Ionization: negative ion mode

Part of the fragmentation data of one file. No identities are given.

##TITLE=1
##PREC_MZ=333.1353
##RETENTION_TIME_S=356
|| Product m/z || Relative intensity ||
|| 265.1479 || 999 ||
|| 96.9601 || 111 ||
|| 333.1355 || 43 ||
END

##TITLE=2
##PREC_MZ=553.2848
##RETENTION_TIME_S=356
|| Product m/z || Relative intensity ||
|| 553.2850 || 999 ||
END

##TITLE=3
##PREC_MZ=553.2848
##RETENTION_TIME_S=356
|| Product m/z || Relative intensity ||
|| 265.1479 || 999 ||
|| 553.2857 || 733 ||
|| 96.9601 || 182 ||
END

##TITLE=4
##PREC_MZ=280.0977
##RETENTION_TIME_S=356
|| Product m/z || Relative intensity ||
|| 280.0980 || 999 ||
|| 208.1133 || 290 ||
END

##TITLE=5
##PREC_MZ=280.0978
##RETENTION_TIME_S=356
|| Product m/z || Relative intensity ||
|| 280.0980 || 999 ||
|| 208.1133 || 261 ||
END

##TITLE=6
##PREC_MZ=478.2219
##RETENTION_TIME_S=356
|| Product m/z || Relative intensity ||
|| 477.2184 || 999 ||
|| 478.2217 || 355 ||
END

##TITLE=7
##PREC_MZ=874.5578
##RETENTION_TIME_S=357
|| Product m/z || Relative intensity ||
|| 265.1480 || 999 ||
|| 96.9602 || 120 ||
|| 874.5593 || 67 ||
END

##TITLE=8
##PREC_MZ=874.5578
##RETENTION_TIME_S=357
|| Product m/z || Relative intensity ||
|| 265.1481 || 999 ||
|| 96.9601 || 119 ||
|| 874.5595 || 84 ||
END

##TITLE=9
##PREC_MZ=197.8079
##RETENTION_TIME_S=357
|| Product m/z || Relative intensity ||
|| 197.8078 || 999 ||
|| 195.8106 || 850 ||
END

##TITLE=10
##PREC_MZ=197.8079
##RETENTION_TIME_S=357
|| Product m/z || Relative intensity ||
|| 197.8082 || 999 ||
|| 162.8392 || 670 ||
|| 160.8422 || 243 ||
END

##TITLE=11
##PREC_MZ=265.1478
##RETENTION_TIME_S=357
|| Product m/z || Relative intensity ||
|| 265.1482 || 999 ||
|| 96.9601 || 237 ||
END

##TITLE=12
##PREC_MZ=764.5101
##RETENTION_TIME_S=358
|| Product m/z || Relative intensity ||
|| 265.1480 || 999 ||
|| 96.9602 || 96 ||
|| 764.5143 || 90 ||
END

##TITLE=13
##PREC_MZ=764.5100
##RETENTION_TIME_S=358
|| Product m/z || Relative intensity ||
|| 265.1480 || 999 ||
|| 96.9601 || 90 ||
|| 764.5121 || 84 ||
END

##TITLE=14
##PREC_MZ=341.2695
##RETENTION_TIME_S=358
|| Product m/z || Relative intensity ||
|| 341.2700 || 999 ||
|| 311.2593 || 152 ||
END

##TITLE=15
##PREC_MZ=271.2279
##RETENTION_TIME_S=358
|| Product m/z || Relative intensity ||
|| 271.2280 || 999 ||
END

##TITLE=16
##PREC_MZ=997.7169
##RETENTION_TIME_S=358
|| Product m/z || Relative intensity ||
|| 997.7167 || 999 ||
END

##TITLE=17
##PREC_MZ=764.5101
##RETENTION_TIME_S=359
|| Product m/z || Relative intensity ||
|| 764.5101 || 999 ||
END

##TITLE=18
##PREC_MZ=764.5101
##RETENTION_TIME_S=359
|| Product m/z || Relative intensity ||
|| 265.1481 || 999 ||
|| 96.9602 || 97 ||
|| 764.5125 || 89 ||
END

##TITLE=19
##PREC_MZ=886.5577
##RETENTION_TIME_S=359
|| Product m/z || Relative intensity ||
|| 265.1482 || 999 ||
|| 96.9601 || 127 ||
|| 886.5591 || 69 ||
END

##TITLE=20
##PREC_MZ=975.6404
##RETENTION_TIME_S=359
|| Product m/z || Relative intensity ||
|| 975.6403 || 999 ||
END

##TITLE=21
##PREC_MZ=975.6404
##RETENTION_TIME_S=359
|| Product m/z || Relative intensity ||
|| 498.3558 || 999 ||
|| 476.2789 || 635 ||
|| 279.2331 || 420 ||
|| 130.0875 || 238 ||
|| 78.9590 || 173 ||
END

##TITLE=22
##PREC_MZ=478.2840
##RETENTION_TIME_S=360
|| Product m/z || Relative intensity ||
|| 476.2784 || 999 ||
|| 478.2841 || 44 ||
|| 271.2279 || 27 ||
|| 112.9856 || 25 ||
END

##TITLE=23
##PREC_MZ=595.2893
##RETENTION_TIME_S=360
|| Product m/z || Relative intensity ||
|| 595.2893 || 999 ||
END

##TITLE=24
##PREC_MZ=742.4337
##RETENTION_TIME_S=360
|| Product m/z || Relative intensity ||
|| 742.4340 || 999 ||
END

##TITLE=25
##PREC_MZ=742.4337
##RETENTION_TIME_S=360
|| Product m/z || Relative intensity ||
|| 265.1480 || 999 ||
|| 96.9601 || 81 ||
END

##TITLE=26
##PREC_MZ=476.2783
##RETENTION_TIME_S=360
|| Product m/z || Relative intensity ||
|| 476.2783 || 999 ||
END

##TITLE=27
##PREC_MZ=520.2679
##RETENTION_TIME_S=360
|| Product m/z || Relative intensity ||
|| 520.2679 || 999 ||
END

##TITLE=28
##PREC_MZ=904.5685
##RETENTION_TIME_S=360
|| Product m/z || Relative intensity ||
|| 904.5684 || 999 ||
END

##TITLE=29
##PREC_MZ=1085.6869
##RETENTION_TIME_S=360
|| Product m/z || Relative intensity ||
|| 476.2783 || 999 ||
|| 279.2333 || 454 ||
END

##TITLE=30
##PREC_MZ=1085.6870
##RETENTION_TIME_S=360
|| Product m/z || Relative intensity ||
|| 476.2782 || 999 ||
|| 279.2331 || 554 ||
|| 78.9589 || 290 ||
END

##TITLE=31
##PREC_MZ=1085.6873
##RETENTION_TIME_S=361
|| Product m/z || Relative intensity ||
|| 476.2784 || 999 ||
|| 279.2331 || 521 ||
|| 1085.6887 || 166 ||
END

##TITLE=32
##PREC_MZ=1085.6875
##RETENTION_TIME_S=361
|| Product m/z || Relative intensity ||
|| 1085.6880 || 999 ||
END

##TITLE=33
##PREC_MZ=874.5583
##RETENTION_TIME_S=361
|| Product m/z || Relative intensity ||
|| 874.5583 || 999 ||
END

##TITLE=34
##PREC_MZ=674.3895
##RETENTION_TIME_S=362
|| Product m/z || Relative intensity ||
|| 674.3899 || 999 ||
|| 638.4134 || 531 ||
END

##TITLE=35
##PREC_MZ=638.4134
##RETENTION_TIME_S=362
|| Product m/z || Relative intensity ||
|| 638.4155 || 999 ||
|| 427.2199 || 268 ||
END

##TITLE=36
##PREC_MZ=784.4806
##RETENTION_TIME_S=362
|| Product m/z || Relative intensity ||
|| 784.4804 || 999 ||
END

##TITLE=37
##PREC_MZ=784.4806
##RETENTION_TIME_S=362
|| Product m/z || Relative intensity ||
|| 265.1482 || 999 ||
|| 784.4819 || 139 ||
|| 96.9601 || 100 ||
END

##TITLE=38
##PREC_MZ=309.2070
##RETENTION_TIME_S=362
|| Product m/z || Relative intensity ||
|| 309.2074 || 999 ||
|| 265.2175 || 339 ||
END

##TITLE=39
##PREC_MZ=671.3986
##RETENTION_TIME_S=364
|| Product m/z || Relative intensity ||
|| 295.2277 || 999 ||
|| 644.3798 || 563 ||
|| 654.4084 || 382 ||
|| 608.4028 || 290 ||
|| 645.3828 || 200 ||
|| 646.3776 || 199 ||
|| 655.4112 || 136 ||
|| 671.3986 || 117 ||
|| 609.4055 || 98 ||
|| 647.3799 || 64 ||
END

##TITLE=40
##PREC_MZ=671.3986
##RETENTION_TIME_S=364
|| Product m/z || Relative intensity ||
|| 61.9880 || 999 ||
|| 671.3900 || 325 ||
|| 255.2330 || 56 ||
|| 608.4037 || 56 ||
|| 391.2259 || 30 ||
|| 152.9958 || 26 ||
|| 78.9589 || 21 ||
|| 279.2332 || 18 ||
|| 409.2377 || 11 ||
END

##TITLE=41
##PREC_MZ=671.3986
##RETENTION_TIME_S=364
|| Product m/z || Relative intensity ||
|| 61.9881 || 999 ||
|| 671.4034 || 269 ||
|| 255.2330 || 101 ||
|| 391.2253 || 51 ||
|| 152.9955 || 47 ||
|| 608.4033 || 38 ||
|| 279.2328 || 38 ||
|| 78.9588 || 35 ||
|| 635.4203 || 30 ||
|| 409.2349 || 16 ||
END

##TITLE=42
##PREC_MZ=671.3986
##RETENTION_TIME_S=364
|| Product m/z || Relative intensity ||
|| 61.9880 || 999 ||
|| 78.9589 || 38 ||
|| 255.2331 || 37 ||
|| 608.4032 || 29 ||
|| 152.9959 || 23 ||
|| 391.2256 || 21 ||
|| 279.2336 || 12 ||
END

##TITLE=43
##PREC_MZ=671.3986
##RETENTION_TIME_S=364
|| Product m/z || Relative intensity ||
|| 61.9881 || 999 ||
|| 78.9588 || 82 ||
|| 255.2329 || 76 ||
|| 152.9954 || 50 ||
|| 391.2253 || 42 ||
|| 279.2330 || 23 ||
|| 409.2361 || 20 ||
|| 608.3995 || 18 ||
|| 635.4222 || 17 ||
END

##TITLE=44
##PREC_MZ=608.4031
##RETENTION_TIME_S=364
|| Product m/z || Relative intensity ||
|| 608.4031 || 999 ||
END

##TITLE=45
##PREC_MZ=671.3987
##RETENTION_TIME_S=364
|| Product m/z || Relative intensity ||
|| 61.9880 || 999 ||
|| 671.3909 || 327 ||
|| 608.4028 || 56 ||
|| 255.2332 || 53 ||
|| 152.9959 || 29 ||
|| 391.2266 || 28 ||
|| 279.2333 || 22 ||
|| 653.3890 || 19 ||
|| 78.9589 || 18 ||
END

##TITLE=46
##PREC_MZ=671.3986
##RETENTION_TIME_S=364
|| Product m/z || Relative intensity ||
|| 61.9881 || 999 ||
|| 255.2333 || 80 ||
|| 608.4037 || 63 ||
|| 391.2264 || 40 ||
|| 152.9960 || 34 ||
|| 78.9590 || 27 ||
|| 279.2333 || 26 ||
|| 409.2353 || 15 ||
|| 653.3895 || 11 ||
END

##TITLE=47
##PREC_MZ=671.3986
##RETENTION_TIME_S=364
|| Product m/z || Relative intensity ||
|| 61.9881 || 999 ||
|| 671.3995 || 316 ||
|| 255.2332 || 190 ||
|| 391.2253 || 90 ||
|| 152.9959 || 76 ||
|| 279.2329 || 56 ||
|| 78.9590 || 55 ||
|| 608.4043 || 50 ||
|| 635.4216 || 36 ||
|| 409.2354 || 34 ||
END

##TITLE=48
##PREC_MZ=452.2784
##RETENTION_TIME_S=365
|| Product m/z || Relative intensity ||
|| 255.2329 || 999 ||
|| 452.2781 || 557 ||
END

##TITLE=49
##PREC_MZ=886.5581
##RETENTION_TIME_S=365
|| Product m/z || Relative intensity ||
|| 265.1482 || 999 ||
|| 886.5615 || 221 ||
|| 277.1846 || 26 ||
END

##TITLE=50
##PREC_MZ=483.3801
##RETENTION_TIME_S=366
|| Product m/z || Relative intensity ||
|| 483.3802 || 999 ||
END

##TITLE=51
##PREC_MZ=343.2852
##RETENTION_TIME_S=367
|| Product m/z || Relative intensity ||
|| 343.2855 || 999 ||
|| 59.0135 || 314 ||
END

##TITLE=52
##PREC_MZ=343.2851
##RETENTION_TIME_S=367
|| Product m/z || Relative intensity ||
|| 343.2857 || 999 ||
|| 59.0135 || 311 ||
END

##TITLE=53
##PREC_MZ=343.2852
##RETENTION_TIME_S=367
|| Product m/z || Relative intensity ||
|| 343.2854 || 999 ||
END

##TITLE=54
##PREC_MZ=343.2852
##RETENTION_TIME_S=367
|| Product m/z || Relative intensity ||
|| 343.2855 || 999 ||
|| 59.0135 || 888 ||
END

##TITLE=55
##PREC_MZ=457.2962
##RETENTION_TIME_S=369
|| Product m/z || Relative intensity ||
|| 457.2962 || 999 ||
END

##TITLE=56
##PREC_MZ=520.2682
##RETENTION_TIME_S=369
|| Product m/z || Relative intensity ||
|| 520.2684 || 999 ||
END

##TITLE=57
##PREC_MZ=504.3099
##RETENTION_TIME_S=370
|| Product m/z || Relative intensity ||
|| 504.3100 || 999 ||
END

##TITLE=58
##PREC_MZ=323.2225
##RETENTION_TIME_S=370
|| Product m/z || Relative intensity ||
|| 323.2230 || 999 ||
END

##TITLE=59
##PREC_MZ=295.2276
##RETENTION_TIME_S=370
|| Product m/z || Relative intensity ||
|| 295.2276 || 999 ||
END

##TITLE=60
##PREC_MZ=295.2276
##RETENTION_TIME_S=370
|| Product m/z || Relative intensity ||
|| 295.2277 || 999 ||
|| 183.1024 || 139 ||
END

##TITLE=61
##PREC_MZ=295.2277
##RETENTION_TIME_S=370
|| Product m/z || Relative intensity ||
|| 295.2277 || 999 ||
END

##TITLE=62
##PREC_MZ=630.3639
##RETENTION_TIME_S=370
|| Product m/z || Relative intensity ||
|| 630.3643 || 999 ||
END

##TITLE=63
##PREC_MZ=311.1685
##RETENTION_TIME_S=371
|| Product m/z || Relative intensity ||
|| 311.1685 || 999 ||
|| 309.1739 || 530 ||
END

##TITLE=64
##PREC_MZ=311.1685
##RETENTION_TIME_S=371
|| Product m/z || Relative intensity ||
|| 311.1687 || 999 ||
|| 183.0118 || 486 ||
END

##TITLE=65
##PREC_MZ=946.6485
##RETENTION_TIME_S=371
|| Product m/z || Relative intensity ||
|| 323.2228 || 999 ||
|| 622.4189 || 706 ||
|| 341.2189 || 183 ||
|| 261.2221 || 165 ||
|| 279.2328 || 137 ||
|| 946.6493 || 116 ||
|| 497.3707 || 84 ||
END

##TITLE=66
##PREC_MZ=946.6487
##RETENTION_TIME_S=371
|| Product m/z || Relative intensity ||
|| 323.2229 || 999 ||
|| 622.4191 || 444 ||
|| 261.2224 || 254 ||
|| 279.2328 || 244 ||
|| 341.2196 || 217 ||
|| 497.3714 || 140 ||
|| 210.1613 || 107 ||
|| 228.1713 || 96 ||
|| 109.0660 || 89 ||
|| 193.1344 || 82 ||
END

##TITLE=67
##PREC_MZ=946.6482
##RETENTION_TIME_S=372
|| Product m/z || Relative intensity ||
|| 323.2228 || 999 ||
|| 622.4189 || 400 ||
|| 341.2191 || 230 ||
|| 279.2332 || 217 ||
|| 261.2225 || 211 ||
|| 497.3707 || 148 ||
END

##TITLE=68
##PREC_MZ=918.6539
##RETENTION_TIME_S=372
|| Product m/z || Relative intensity ||
|| 622.4189 || 999 ||
|| 341.2195 || 282 ||
|| 497.3714 || 124 ||
END

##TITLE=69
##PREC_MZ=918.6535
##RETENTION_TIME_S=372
|| Product m/z || Relative intensity ||
|| 622.4187 || 999 ||
|| 341.2194 || 883 ||
END

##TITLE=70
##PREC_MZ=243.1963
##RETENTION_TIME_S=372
|| Product m/z || Relative intensity ||
|| 243.1966 || 999 ||
|| 59.0135 || 562 ||
END

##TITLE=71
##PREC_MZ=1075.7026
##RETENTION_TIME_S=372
|| Product m/z || Relative intensity ||
|| 452.2784 || 999 ||
|| 255.2331 || 515 ||
|| 1075.7063 || 175 ||
END

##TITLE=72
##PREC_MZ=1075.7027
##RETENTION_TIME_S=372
|| Product m/z || Relative intensity ||
|| 1075.7031 || 999 ||
END

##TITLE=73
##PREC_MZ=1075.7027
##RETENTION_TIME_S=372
|| Product m/z || Relative intensity ||
|| 452.2787 || 999 ||
|| 255.2331 || 773 ||
|| 78.9589 || 251 ||
END

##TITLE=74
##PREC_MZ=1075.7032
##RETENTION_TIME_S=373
|| Product m/z || Relative intensity ||
|| 452.2787 || 999 ||
|| 255.2332 || 733 ||
|| 78.9590 || 299 ||
|| 140.0117 || 73 ||
|| 196.0381 || 62 ||
END

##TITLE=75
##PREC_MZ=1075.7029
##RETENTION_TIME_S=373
|| Product m/z || Relative intensity ||
|| 452.2784 || 999 ||
|| 255.2331 || 638 ||
|| 1075.7043 || 169 ||
|| 196.0381 || 57 ||
END

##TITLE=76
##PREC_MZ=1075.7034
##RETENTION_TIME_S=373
|| Product m/z || Relative intensity ||
|| 452.2789 || 999 ||
|| 255.2334 || 678 ||
|| 1075.7050 || 146 ||
|| 196.0384 || 60 ||
|| 78.9589 || 32 ||
END

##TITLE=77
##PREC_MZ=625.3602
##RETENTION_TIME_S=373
|| Product m/z || Relative intensity ||
|| 625.3598 || 999 ||
END

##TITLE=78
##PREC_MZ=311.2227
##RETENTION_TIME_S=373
|| Product m/z || Relative intensity ||
|| 311.2230 || 999 ||
|| 293.2124 || 739 ||
END

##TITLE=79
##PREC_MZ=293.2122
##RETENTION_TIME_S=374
|| Product m/z || Relative intensity ||
|| 293.2125 || 999 ||
|| 113.0973 || 79 ||
END

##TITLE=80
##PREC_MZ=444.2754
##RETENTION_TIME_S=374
|| Product m/z || Relative intensity ||
|| 444.2754 || 999 ||
END

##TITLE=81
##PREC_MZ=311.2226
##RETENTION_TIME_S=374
|| Product m/z || Relative intensity ||
|| 293.2123 || 999 ||
|| 311.2230 || 940 ||
END

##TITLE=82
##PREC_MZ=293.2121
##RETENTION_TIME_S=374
|| Product m/z || Relative intensity ||
|| 293.2122 || 999 ||
END

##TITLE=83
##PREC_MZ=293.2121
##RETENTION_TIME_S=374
|| Product m/z || Relative intensity ||
|| 293.2125 || 999 ||
|| 113.0972 || 21 ||
END

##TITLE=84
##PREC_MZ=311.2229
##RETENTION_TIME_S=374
|| Product m/z || Relative intensity ||
|| 311.2231 || 999 ||
|| 293.2127 || 957 ||
END

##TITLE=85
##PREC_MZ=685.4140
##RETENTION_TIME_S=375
|| Product m/z || Relative intensity ||
|| 61.9880 || 999 ||
|| 685.4148 || 361 ||
|| 622.4183 || 39 ||
|| 341.2200 || 17 ||
|| 497.3704 || 11 ||
END

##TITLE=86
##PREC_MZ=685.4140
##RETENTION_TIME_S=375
|| Product m/z || Relative intensity ||
|| 61.9881 || 999 ||
|| 685.4148 || 290 ||
|| 622.4184 || 36 ||
END

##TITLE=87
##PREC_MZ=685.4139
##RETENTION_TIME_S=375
|| Product m/z || Relative intensity ||
|| 61.9880 || 999 ||
|| 685.4148 || 245 ||
|| 622.4177 || 27 ||
END

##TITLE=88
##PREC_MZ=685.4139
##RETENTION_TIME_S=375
|| Product m/z || Relative intensity ||
|| 61.9880 || 999 ||
|| 685.4144 || 235 ||
|| 622.4183 || 34 ||
|| 341.2191 || 18 ||
END

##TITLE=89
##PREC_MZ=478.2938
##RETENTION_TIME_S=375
|| Product m/z || Relative intensity ||
|| 478.2938 || 999 ||
END

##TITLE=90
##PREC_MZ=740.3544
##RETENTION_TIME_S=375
|| Product m/z || Relative intensity ||
|| 740.3543 || 999 ||
END

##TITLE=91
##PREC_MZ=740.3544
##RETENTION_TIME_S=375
|| Product m/z || Relative intensity ||
|| 116.9287 || 999 ||
|| 99.9259 || 87 ||
|| 117.0195 || 19 ||
END

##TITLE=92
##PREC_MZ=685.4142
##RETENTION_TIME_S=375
|| Product m/z || Relative intensity ||
|| 61.9881 || 999 ||
|| 622.4188 || 24 ||
END

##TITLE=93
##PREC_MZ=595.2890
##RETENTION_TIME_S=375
|| Product m/z || Relative intensity ||
|| 595.2890 || 999 ||
END

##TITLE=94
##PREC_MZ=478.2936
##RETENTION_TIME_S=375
|| Product m/z || Relative intensity ||
|| 281.2487 || 999 ||
|| 478.2937 || 567 ||
END

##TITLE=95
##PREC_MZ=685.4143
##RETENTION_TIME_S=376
|| Product m/z || Relative intensity ||
|| 668.4247 || 999 ||
|| 622.4189 || 771 ||
|| 658.3964 || 537 ||
|| 669.4276 || 382 ||
|| 623.4220 || 288 ||
|| 659.3995 || 198 ||
|| 660.3943 || 194 ||
|| 685.4145 || 157 ||
|| 670.4304 || 89 ||
|| 661.3965 || 63 ||
END

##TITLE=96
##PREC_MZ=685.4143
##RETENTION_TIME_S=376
|| Product m/z || Relative intensity ||
|| 61.9881 || 999 ||
|| 685.4150 || 247 ||
|| 622.4189 || 39 ||
|| 341.2199 || 18 ||
END

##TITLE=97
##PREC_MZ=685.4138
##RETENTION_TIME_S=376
|| Product m/z || Relative intensity ||
|| 61.9881 || 999 ||
|| 685.4144 || 275 ||
|| 622.4188 || 37 ||
END

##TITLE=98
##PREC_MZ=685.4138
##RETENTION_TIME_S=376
|| Product m/z || Relative intensity ||
|| 61.9881 || 999 ||
|| 685.4142 || 373 ||
|| 622.4183 || 45 ||
|| 341.2199 || 18 ||
END

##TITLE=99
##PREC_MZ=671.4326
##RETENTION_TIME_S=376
|| Product m/z || Relative intensity ||
|| 255.2333 || 999 ||
|| 152.9960 || 565 ||
|| 391.2259 || 458 ||
|| 625.4281 || 366 ||
|| 279.2333 || 273 ||
|| 409.2362 || 160 ||
|| 415.2253 || 102 ||
END

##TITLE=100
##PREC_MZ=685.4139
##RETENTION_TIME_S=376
|| Product m/z || Relative intensity ||
|| 61.9880 || 999 ||
|| 622.4177 || 20 ||
END
